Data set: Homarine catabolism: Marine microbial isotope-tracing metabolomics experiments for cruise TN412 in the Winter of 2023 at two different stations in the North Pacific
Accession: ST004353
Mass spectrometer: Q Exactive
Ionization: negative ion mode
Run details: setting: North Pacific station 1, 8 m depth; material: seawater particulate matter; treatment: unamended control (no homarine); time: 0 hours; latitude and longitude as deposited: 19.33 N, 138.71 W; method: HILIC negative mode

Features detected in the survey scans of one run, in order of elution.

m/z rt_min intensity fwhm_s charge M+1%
123.901 22.59 2.6e4 12 - -
214.080 22.60 1.5e5 19 - -
294.937 22.62 3.5e4 10 - -
178.975 22.62 2.6e4 6 - -
140.965 22.64 3.1e4 7 - -
80.916 22.67 4.1e4 51 - -
226.908 22.71 3.1e4 7 - -
116.079 22.71 3.0e4 10 - -
61.027 22.73 7.8e4 19 - -
150.067 22.78 3.3e4 7 - -
118.941 22.78 2.7e4 23 - -
111.936 22.79 3.9e4 22 - -
166.957 22.79 3.7e4 7 - -
121.040 22.79 3.3e4 7 - -
122.035 22.81 6.8e4 11 - -
118.040 22.81 4.1e4 7 - -
131.035 22.81 4.1e4 8 - -
65.997 22.81 4.1e4 9 - -
121.051 22.81 3.5e4 8 - -
188.939 22.81 3.1e4 11 - -
97.040 22.81 3.0e4 7 - -
232.950 22.84 1.1e5 107 - -
98.966 22.84 5.3e4 63 - -
61.017 22.86 1.3e5 12 - -
61.002 22.87 1.6e5 5 - -
158.908 22.87 4.2e4 19 - -
117.928 22.87 3.1e4 14 - -
169.098 22.89 5.1e4 33 - -
200.912 22.89 3.3e4 16 - -
114.019 22.89 2.9e4 9 - -
87.019 22.90 4.1e4 23 - -
207.926 22.90 2.9e4 6 - -
294.912 22.90 2.8e4 9 - -
157.909 22.90 2.4e4 6 - -
109.941 22.92 9.1e4 47 - -
196.941 22.92 4.7e4 47 - -
177.942 22.92 4.1e4 9 - -
252.956 22.92 4.1e4 12 - -
122.035 22.93 5.2e4 6 - -
196.935 22.93 4.6e4 41 - -
160.909 22.93 4.4e4 24 - -
71.013 22.93 3.4e4 8 - -
103.039 22.93 3.2e4 8 - -
156.908 22.95 9.5e4 17 - -
314.911 22.95 5.2e4 58 - -
300.905 22.96 3.1e4 8 - -
171.067 22.98 5.3e4 10 - -
175.950 22.98 4.3e4 4 - -
88.003 22.98 2.6e4 8 - -
113.023 23.00 2.8e4 8 - -
146.024 23.01 3.8e4 46 - -
96.969 23.04 1.3e5 92 - -
254.932 23.04 1.1e5 144 - -
220.944 23.04 4.0e4 14 - -
157.012 23.04 3.6e4 11 - -
122.035 23.06 9.5e4 8 - -
166.944 23.06 4.8e4 44 - -
61.027 23.07 7.8e4 21 - -
69.008 23.07 4.6e4 10 - -
178.975 23.07 4.5e4 30 - -
140.965 23.07 3.9e4 10 - -
189.078 23.07 3.7e4 8 - -
100.039 23.07 3.4e4 15 - -
89.013 23.07 2.8e4 7 - -
134.985 23.09 1.2e5 99 - -
228.940 23.09 8.7e4 43 - -
149.046 23.09 5.7e4 8 - -
159.067 23.09 5.2e4 11 - -
123.055 23.09 5.1e4 13 - -
166.062 23.09 4.9e4 7 - -
111.055 23.09 3.7e4 8 - -
227.057 23.09 2.9e4 18 - -
146.035 23.09 2.7e4 5 - -
91.039 23.10 2.4e4 8 - -
238.892 23.12 3.6e4 11 - -
294.924 23.12 3.0e4 13 - -
283.629 23.14 3.5e4 8 - -
177.942 23.14 3.4e4 6 - -
148.025 23.14 3.4e4 21 - -
151.039 23.14 2.9e4 9 - -
214.081 23.15 1.4e5 14 - -
268.933 23.15 5.9e4 51 - -
212.877 23.17 3.5e4 25 - -
190.943 23.18 6.8e4 60 - -
211.277 23.20 3.7e4 17 - -
199.170 23.21 5.5e4 101 - -
300.905 23.21 3.3e4 6 - -
156.948 23.25 4.0e4 15 - -
157.086 23.25 3.0e4 9 - -
146.024 23.26 3.4e4 11 - -
168.960 23.28 2.1e5 56 - -
134.985 23.28 1.1e5 13 - -
232.962 23.28 1.0e5 61 - -
180.958 23.28 2.5e4 6 - -
148.051 23.29 2.2e5 12 - -
92.024 23.29 2.1e5 10 - -
101.023 23.29 2.1e5 52 - -
194.964 23.29 2.0e5 135 - -
74.993 23.29 1.3e5 49 - -
152.983 23.29 8.7e4 40 - -
84.019 23.29 5.5e4 8 - -
72.992 23.29 4.9e4 7 - -
71.013 23.29 4.5e4 14 - -
292.917 23.29 4.1e4 14 - -
252.955 23.29 4.0e4 23 - -
234.933 23.29 3.9e4 21 - -
188.939 23.29 2.8e4 5 - -
143.107 23.31 1.6e5 52 - -
274.919 23.31 7.0e4 33 - -
91.039 23.31 3.6e4 7 - -
166.957 23.32 4.1e4 8 - -
192.976 23.32 3.0e4 8 - -
300.929 23.32 2.8e4 16 - -
157.011 23.34 3.6e4 16 - -
256.236 23.36 6.1e4 21 - -
212.963 23.36 4.5e4 40 - -
294.924 23.36 3.5e4 6 - -
127.039 23.36 2.1e4 7 - -
186.933 23.37 4.2e4 11 - -
175.950 23.37 3.1e4 22 - -
220.944 23.37 2.9e4 7 - -
234.945 23.40 4.3e4 14 - -
254.944 23.42 1.5e5 61 - -
80.916 23.43 4.2e4 19 - -
238.892 23.43 4.0e4 6 - -
208.953 23.43 3.9e4 36 - -
122.987 23.46 2.9e4 6 - -
76.981 23.48 5.0e4 80 - -
61.017 23.49 1.1e5 11 - -
226.906 23.49 4.0e4 15 - -
117.928 23.51 3.9e4 9 - -
237.124 23.51 3.6e4 13 - -
112.998 23.51 3.2e4 6 - -
100.984 23.53 1.2e5 7 - -
174.078 23.53 4.0e4 6 - -
177.942 23.53 3.4e4 8 - -
186.078 23.56 6.3e4 19 - -
96.969 23.57 1.8e5 60 - -
148.025 23.57 4.5e4 12 - -
108.039 23.57 4.3e4 12 - -
147.056 23.57 4.1e4 9 - -
211.277 23.57 3.9e4 20 - -
136.014 23.59 5.5e4 16 - -
92.013 23.59 4.8e4 6 - -
212.877 23.59 4.0e4 20 - -
61.027 23.60 8.3e4 52 - -
136.961 23.60 7.0e4 17 - -
146.024 23.60 4.6e4 9 - -
119.060 23.60 4.4e4 8 - -
78.958 23.62 5.6e4 58 - -
227.057 23.62 3.8e4 5 - -
122.071 23.62 3.2e4 11 - -
143.071 23.63 5.4e4 32 - -
228.070 23.65 6.8e4 17 - -
176.057 23.65 6.0e4 8 - -
169.061 23.65 4.2e4 11 - -
142.040 23.65 4.1e4 10 - -
156.948 23.66 3.4e4 21 - -
115.029 23.70 6.1e4 17 - -
141.066 23.70 6.0e4 6 - -
135.067 23.70 4.8e4 16 - -
138.038 23.70 2.8e4 10 - -
220.084 23.73 4.5e4 11 - -
203.093 23.73 4.5e4 11 - -
119.060 23.73 3.7e4 5 - -
112.998 23.74 3.3e4 7 - -
294.937 23.77 6.3e4 48 - -
96.996 23.77 5.4e4 57 - -
151.070 23.77 4.4e4 10 - -
141.001 23.79 1.2e5 77 - -
119.035 23.79 5.3e4 30 - -
84.044 23.79 4.8e4 20 - -
139.062 23.79 3.9e4 11 - -
117.045 23.82 5.7e4 32 - -
230.068 23.82 4.3e4 15 - -
234.957 23.83 7.9e4 46 - -
260.937 23.83 7.0e4 20 - -
191.093 23.83 4.0e4 8 - -
134.071 23.85 8.6e4 43 - -
113.023 23.85 5.3e4 12 - -
300.905 23.85 5.2e4 13 - -
184.072 23.85 3.6e4 8 - -
185.046 23.85 3.5e4 14 - -
93.018 23.85 3.0e4 11 - -
199.062 23.88 5.6e4 12 - -
126.066 23.88 3.2e4 8 - -
212.132 23.90 5.8e4 108 - -
146.024 23.90 4.6e4 22 - -
344.919 23.90 4.4e4 15 - -
140.034 23.90 3.6e4 10 - -
366.901 23.91 5.8e4 17 - -
148.112 23.91 4.0e4 8 - -
124.026 23.91 3.7e4 9 - -
129.091 23.93 1.1e5 46 - -
212.017 23.93 4.7e4 47 - -
234.945 23.93 4.7e4 24 - -
92.013 23.94 6.5e4 17 - -
195.052 23.94 5.2e4 13 - -
283.630 23.94 4.9e4 23 - -
91.039 23.94 3.7e4 10 - -
143.070 23.96 7.0e4 18 - -
219.088 23.96 6.5e4 12 - -
103.039 23.96 5.1e4 28 - -
300.929 23.96 4.7e4 20 - -
142.040 23.97 5.8e4 33 - -
394.851 24.00 7.1e4 12 - -
291.896 24.00 6.7e4 11 - -
212.877 24.00 5.2e4 8 - -
61.998 24.02 1.3e5 77 - -
262.908 24.02 5.0e4 20 - -
98.966 24.02 3.5e4 10 - -
184.007 24.04 1.3e5 26 - -
216.089 24.04 9.1e4 26 - -
343.892 24.04 6.3e4 11 - -
434.844 24.04 5.6e4 16 - -
191.093 24.04 4.7e4 9 - -
328.880 24.05 6.3e4 18 - -
256.236 24.05 4.3e4 19 - -
409.866 24.07 6.5e4 11 - -
176.082 24.07 5.3e4 23 - -
91.039 24.08 4.7e4 9 - -
99.044 24.08 4.0e4 16 - -
95.060 24.08 3.9e4 9 - -
148.025 24.12 4.1e4 29 - -
121.003 24.13 4.6e4 8 - -
283.630 24.13 3.8e4 7 - -
217.073 24.15 9.2e4 9 - -
344.878 24.15 7.8e4 15 - -
115.029 24.15 7.7e4 22 - -
230.068 24.15 6.5e4 6 - -
591.803 24.15 5.9e4 8 - -
84.021 24.15 4.8e4 9 - -
379.874 24.15 4.5e4 9 - -
87.008 24.16 2.1e5 33 - -
112.039 24.16 2.1e5 23 - -
193.073 24.16 2.0e5 45 - -
137.046 24.16 1.9e5 23 - -
147.067 24.16 1.9e5 38 - -
143.045 24.16 1.7e5 22 - -
126.019 24.16 1.6e5 21 - -
69.016 24.16 1.6e5 33 - -
92.049 24.16 1.4e5 40 - -
165.041 24.16 1.4e5 31 - -
188.057 24.16 1.2e5 11 - -
122.024 24.16 1.1e5 19 - -
399.870 24.16 1.1e5 12 - -
439.863 24.16 9.9e4 7 - -
136.014 24.16 9.8e4 18 - -
190.062 24.16 9.1e4 29 - -
128.046 24.16 8.8e4 9 - -
366.885 24.16 8.7e4 9 - -
419.867 24.16 8.6e4 9 - -
149.054 24.16 8.6e4 12 - -
200.057 24.16 7.5e4 13 - -
198.078 24.16 6.9e4 21 - -
142.061 24.16 6.7e4 9 - -
228.089 24.16 6.3e4 36 - -
88.039 24.16 5.8e4 7 - -
220.084 24.16 5.8e4 22 - -
432.856 24.16 5.4e4 10 - -
171.040 24.16 5.3e4 21 - -
215.057 24.16 4.9e4 8 - -
184.062 24.16 4.3e4 7 - -
235.084 24.16 4.1e4 7 - -
233.068 24.16 4.1e4 7 - -
144.019 24.16 3.9e4 7 - -
155.045 24.18 2.0e5 36 - -
159.067 24.18 1.9e5 47 - -
194.057 24.18 1.0e5 18 - -
80.916 24.18 9.5e4 27 - -
207.088 24.18 8.1e4 8 - -
96.044 24.18 6.6e4 33 - -
151.025 24.18 6.1e4 6 - -
397.860 24.18 5.2e4 4 - -
227.058 24.18 3.4e4 8 - -
558.817 24.19 1.0e5 5 - -
166.025 24.19 8.2e4 13 - -
199.062 24.19 8.2e4 17 - -
452.853 24.19 8.1e4 13 - -
333.899 24.19 7.8e4 13 - -
218.068 24.19 7.1e4 19 - -
141.066 24.19 7.1e4 13 - -
134.985 24.21 2.1e5 18 - -
139.014 24.21 1.3e5 17 - -
505.835 24.21 9.0e4 10 - -
221.068 24.21 8.8e4 21 - -
168.077 24.21 8.6e4 11 - -
144.029 24.21 7.1e4 9 - -
160.062 24.21 6.8e4 42 - -
176.057 24.21 6.3e4 23 - -
76.969 24.21 5.9e4 7 - -
93.028 24.21 5.8e4 26 - -
129.091 24.23 1.5e5 26 - -
116.034 24.23 1.3e5 14 - -
135.019 24.24 2.1e5 34 - -
129.030 24.24 1.9e5 31 - -
109.003 24.24 1.7e5 11 - -
128.034 24.24 1.7e5 16 - -
71.013 24.24 1.5e5 35 - -
170.056 24.24 1.4e5 14 - -
146.072 24.24 1.1e5 12 - -
209.068 24.24 1.1e5 16 - -
174.067 24.24 9.8e4 16 - -
207.052 24.24 7.4e4 14 - -
172.062 24.24 7.1e4 43 - -
228.070 24.24 7.1e4 32 - -
157.011 24.24 7.1e4 16 - -
153.066 24.24 6.8e4 22 - -
140.034 24.24 6.7e4 12 - -
135.038 24.24 6.6e4 33 - -
148.112 24.24 6.5e4 13 - -
61.988 24.24 6.3e4 13 - -
125.071 24.24 6.2e4 7 - -
172.051 24.24 6.0e4 37 - -
644.789 24.24 5.9e4 7 - -
78.918 24.24 5.2e4 16 - -
138.066 24.26 2.1e5 54 - -
168.041 24.26 2.1e5 27 - -
205.073 24.26 2.1e5 18 - -
97.003 24.26 2.1e5 30 - -
187.062 24.26 2.1e5 22 - -
100.039 24.26 2.0e5 25 - -
153.030 24.26 2.0e5 22 - -
135.030 24.26 1.9e5 25 - -
104.024 24.26 1.9e5 12 - -
112.003 24.26 1.8e5 17 - -
157.051 24.26 1.8e5 43 - -
173.046 24.26 1.7e5 21 - -
135.055 24.26 1.6e5 38 - -
79.029 24.26 1.5e5 17 - -
190.073 24.26 1.2e5 12 - -
96.056 24.26 1.2e5 17 - -
124.014 24.26 1.1e5 20 - -
201.078 24.26 1.1e5 13 - -
138.019 24.26 9.7e4 26 - -
171.138 24.26 9.4e4 27 - -
117.020 24.26 9.1e4 12 - -
208.072 24.26 7.0e4 7 - -
206.057 24.26 6.9e4 13 - -
196.072 24.26 6.8e4 38 - -
165.030 24.26 5.9e4 20 - -
191.093 24.26 5.8e4 7 - -
117.030 24.26 5.6e4 11 - -
110.043 24.27 2.1e5 51 - -
182.056 24.27 2.0e5 13 - -
87.019 24.27 1.6e5 25 - -
171.067 24.27 1.4e5 49 - -
203.057 24.27 1.2e5 18 - -
180.077 24.27 9.5e4 24 - -
159.030 24.27 9.3e4 16 - -
154.025 24.27 9.3e4 14 - -
99.055 24.27 9.2e4 16 - -
129.055 24.27 9.1e4 47 - -
189.041 24.27 8.1e4 13 - -
112.051 24.27 8.0e4 31 - -
153.041 24.27 7.9e4 8 - -
94.040 24.27 7.1e4 24 - -
185.046 24.27 7.1e4 15 - -
181.072 24.29 9.2e4 19 - -
126.038 24.30 8.7e4 19 - -
156.942 24.32 1.4e5 42 - -
222.915 24.32 1.2e5 14 - -
137.054 24.32 1.0e5 15 - -
158.035 24.32 9.1e4 16 - -
61.027 24.33 1.3e5 8 - -
147.030 24.33 1.2e5 21 - -
80.013 24.33 8.1e4 13 - -
115.039 24.35 1.9e5 43 - -
149.035 24.35 1.8e5 22 - -
177.041 24.35 1.5e5 4 - -
89.013 24.35 1.4e5 40 - -
132.019 24.35 1.2e5 26 - -
262.908 24.35 1.0e5 8 - -
167.057 24.35 8.6e4 18 - -
102.989 24.37 1.8e5 12 - -
202.073 24.37 1.4e5 28 - -
88.003 24.37 1.3e5 16 - -
232.084 24.37 1.1e5 15 - -
205.160 24.37 1.1e5 15 - -
124.026 24.37 1.0e5 9 - -
71.982 24.37 9.7e4 9 - -
61.998 24.38 1.5e5 13 - -
210.059 24.41 1.8e5 32 - -
89.023 24.41 1.2e5 20 - -
178.062 24.50 2.2e5 5 - -
102.019 24.52 2.0e5 7 - -
124.001 24.53 2.2e5 11 - -
878.210 24.53 1.7e5 7 - -
173.046 24.55 2.1e5 6 - -
438.866 24.55 2.0e5 18 - -
193.072 24.55 1.6e5 4 - -
750.263 24.58 2.2e5 7 - -
346.888 24.64 2.1e5 21 - -
67.029 24.74 2.2e5 8 - -
87.008 24.86 1.5e5 9 - -
87.019 24.89 1.9e5 8 - -
215.074 24.90 2.0e5 13 - -
121.028 24.92 2.1e5 7 - -
214.080 24.93 1.6e5 6 - -
92.049 24.93 1.3e5 6 - -
